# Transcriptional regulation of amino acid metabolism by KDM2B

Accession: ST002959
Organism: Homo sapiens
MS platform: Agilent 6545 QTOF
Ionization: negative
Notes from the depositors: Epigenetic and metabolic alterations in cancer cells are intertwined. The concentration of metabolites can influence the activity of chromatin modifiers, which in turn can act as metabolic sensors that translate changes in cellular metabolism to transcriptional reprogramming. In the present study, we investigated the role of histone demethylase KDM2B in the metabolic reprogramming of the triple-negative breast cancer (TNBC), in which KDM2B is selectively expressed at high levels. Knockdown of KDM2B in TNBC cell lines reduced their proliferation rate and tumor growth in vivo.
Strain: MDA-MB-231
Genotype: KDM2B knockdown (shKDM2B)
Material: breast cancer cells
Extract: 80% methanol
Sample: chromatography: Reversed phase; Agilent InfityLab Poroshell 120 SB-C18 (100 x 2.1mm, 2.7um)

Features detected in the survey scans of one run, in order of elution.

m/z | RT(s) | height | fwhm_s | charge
440.0721 | 103 | 1.7e5 | 4 | -
443.9756 | 103 | 9.9e4 | 4 | -
313.0513 | 103 | 9.7e4 | 3 | -
126.9968 | 103 | 9.2e4 | 6 | -
774.1143 | 103 | 7.7e4 | 2 | -
445.9728 | 103 | 6.1e4 | 3 | -
160.0288 | 103 | 3.9e4 | 12 | -
208.9826 | 104 | 3.5e5 | 5 | -
720.0591 | 104 | 3.0e5 | 5 | 1
269.0252 | 104 | 2.4e5 | 4 | -
448.0181 | 104 | 1.3e5 | 4 | -
190.0394 | 104 | 1.1e5 | 6 | -
410.1241 | 104 | 7.7e4 | 3 | -
231.9990 | 104 | 7.0e4 | 3 | -
604.0702 | 104 | 4.0e4 | 6 | -
498.1037 | 104 | 2.8e5 | 3 | 1
256.0939 | 104 | 2.1e5 | 4 | -
628.0570 | 104 | 1.8e5 | 9 | 1
474.1045 | 104 | 1.1e5 | 3 | -
204.9409 | 104 | 6.8e4 | 6 | -
413.0803 | 104 | 6.2e4 | 5 | -
587.0301 | 104 | 4.4e4 | 11 | -
542.0674 | 105 | 2.6e5 | 4 | 1
854.1292 | 105 | 1.5e5 | 4 | 1
338.9884 | 105 | 1.0e5 | 8 | -
199.0711 | 105 | 7.8e4 | 6 | -
876.1086 | 105 | 7.4e4 | 4 | -
618.0641 | 105 | 6.4e4 | 3 | -
166.0133 | 105 | 5.5e4 | 6 | -
734.0936 | 105 | 4.5e4 | 3 | -
363.0343 | 105 | 4.3e4 | 3 | -
137.0231 | 105 | 4.3e4 | 17 | -
320.0920 | 105 | 3.7e4 | 4 | -
359.0484 | 106 | 2.3e5 | 4 | -
368.9628 | 106 | 1.9e5 | 5 | -
482.9609 | 106 | 1.7e5 | 48 | -
325.0153 | 106 | 1.2e5 | 4 | -
224.9989 | 106 | 1.2e5 | 5 | -
564.0484 | 106 | 1.0e5 | 4 | -
381.0299 | 106 | 9.3e4 | 4 | -
